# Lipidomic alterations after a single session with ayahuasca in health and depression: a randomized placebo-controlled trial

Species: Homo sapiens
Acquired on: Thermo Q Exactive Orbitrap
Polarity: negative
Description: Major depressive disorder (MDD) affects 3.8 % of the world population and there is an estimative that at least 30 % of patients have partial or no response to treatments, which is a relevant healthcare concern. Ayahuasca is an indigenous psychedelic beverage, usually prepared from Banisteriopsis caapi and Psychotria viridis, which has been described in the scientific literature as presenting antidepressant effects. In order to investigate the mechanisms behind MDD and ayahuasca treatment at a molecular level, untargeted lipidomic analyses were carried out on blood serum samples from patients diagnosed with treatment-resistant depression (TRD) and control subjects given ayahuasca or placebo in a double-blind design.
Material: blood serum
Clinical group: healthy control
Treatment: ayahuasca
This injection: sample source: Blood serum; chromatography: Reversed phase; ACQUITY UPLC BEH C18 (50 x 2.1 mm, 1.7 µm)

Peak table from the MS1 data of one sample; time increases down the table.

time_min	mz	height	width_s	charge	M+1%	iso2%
9.08	202.030	2.9e5	6	-	-	-
9.08	227.129	2.0e5	11	-	-	-
9.08	155.108	1.6e5	8	-	-	-
9.09	693.247	4.9e5	15	-	-	-
9.09	209.969	1.9e5	20	-	-	-
9.09	517.280	1.5e5	11	-	-	-
9.11	577.521	2.2e5	7	-	-	-
9.11	561.326	2.0e5	17	-	-	-
9.11	541.346	1.6e5	4	-	-	-
9.11	354.014	1.5e5	41	-	-	-
9.11	336.964	1.5e5	6	-	-	-
9.11	669.257	1.4e5	13	-	-	-
9.11	294.179	1.1e5	12	-	-	-
9.11	229.045	1.1e5	7	-	-	-
9.12	465.572	4.4e5	6	-	-	-
9.12	445.268	2.4e5	6	-	-	-
9.12	855.591	2.4e5	6	-	-	-
9.12	211.134	2.3e5	4	-	-	-
9.12	543.321	2.2e5	19	-	-	-
9.12	301.166	2.2e5	14	-	-	-
9.12	565.268	2.0e5	8	-	-	-
9.12	582.376	1.9e5	6	-	-	-
9.12	406.274	1.6e5	8	-	-	-
9.12	681.302	1.5e5	12	-	-	-
9.12	148.970	1.5e5	10	-	-	-
9.12	343.176	1.5e5	10	-	-	-
9.13	174.992	2.2e5	35	-	-	-
9.13	548.315	2.1e5	17	-	-	-
9.13	224.993	1.8e5	79	-	-	-
9.13	327.254	1.5e5	33	-	-	-
9.13	447.298	1.4e5	8	-	-	-
9.13	202.997	1.2e5	9	-	-	-
9.14	717.462	1.4e5	12	-	-	-
9.15	203.030	2.3e5	7	-	-	-
9.15	522.238	1.9e5	29	-	-	-
9.15	125.097	1.7e5	38	-	-	-
9.15	331.140	1.7e5	6	-	-	-
9.15	390.295	1.3e5	12	-	-	-
9.15	221.999	1.0e5	6	-	-	-
9.16	431.228	2.4e5	10	-	-	-
9.16	387.329	1.3e5	6	-	-	-
9.16	509.315	1.2e5	4	-	-	-
9.16	255.124	1.2e5	3	-	-	-
9.18	433.316	1.8e5	35	-	-	-
9.18	566.380	1.8e5	19	-	-	-
9.18	215.129	1.5e5	23	-	-	-
9.19	508.481	1.7e5	20	-	-	-
9.19	311.901	1.4e5	4	-	-	-
9.19	137.061	8.6e4	7	-	-	-
9.20	137.027	4.1e5	19	-	-	-
9.20	579.535	2.4e5	19	-	-	-
9.20	392.905	1.6e5	11	-	-	-
9.20	364.985	1.4e5	15	-	-	-
9.20	270.252	1.4e5	4	-	-	-
9.20	118.918	1.3e5	6	-	-	-
9.21	141.011	2.9e5	8	-	-	-
9.21	370.869	1.7e5	4	-	-	-
9.21	466.043	1.3e5	7	-	-	-
9.21	405.213	1.3e5	13	-	-	-
9.21	419.229	1.2e5	6	-	-	-
9.21	293.892	1.2e5	6	-	-	-
9.23	547.297	3.9e5	11	-	-	-
9.23	203.030	1.8e5	9	-	-	-
9.23	369.301	1.7e5	15	-	-	-
9.23	100.934	1.7e5	44	-	-	-
9.24	407.294	1.1e5	7	-	-	-
9.24	183.005	9.9e4	3	-	-	-
9.25	375.203	1.6e5	25	-	-	-
9.25	496.341	1.4e5	13	-	-	-
9.26	693.301	1.6e5	20	-	-	-
9.27	863.565	2.7e5	6	-	-	-
9.27	378.985	1.6e5	51	-	-	-
9.27	199.134	1.6e5	71	-	-	-
9.27	361.012	1.3e5	6	-	-	-
9.27	428.915	1.2e5	13	-	-	-
9.27	415.198	1.2e5	16	-	-	-
9.27	363.043	1.2e5	10	-	-	-
9.27	353.342	1.1e5	10	-	-	-
9.27	215.165	1.0e5	4	-	-	-
9.27	194.989	9.4e4	6	-	-	-
9.27	122.033	8.5e4	6	-	-	-
9.29	377.004	1.6e5	18	-	-	-
9.29	615.523	1.5e5	5	-	-	-
9.29	411.349	1.3e5	10	-	-	-
9.29	492.961	1.3e5	10	-	-	-
9.29	168.030	1.0e5	6	-	-	-
9.30	639.568	4.1e5	9	1	38	-
9.30	473.281	1.9e5	5	-	-	-
9.30	457.999	1.8e5	26	-	-	-
9.30	449.099	1.5e5	22	-	-	-
9.30	378.059	1.3e5	21	-	-	-
9.30	361.187	1.2e5	7	-	-	-
9.30	635.563	1.2e5	12	-	-	-
9.30	204.026	1.1e5	6	-	-	-
9.30	158.989	9.4e4	11	-	-	-
9.31	217.014	4.1e5	56	-	-	-
9.31	336.910	1.9e5	23	-	-	-
9.31	387.275	1.4e5	10	-	-	-
9.31	461.240	1.3e5	8	-	-	-
9.31	529.269	1.2e5	6	-	-	-
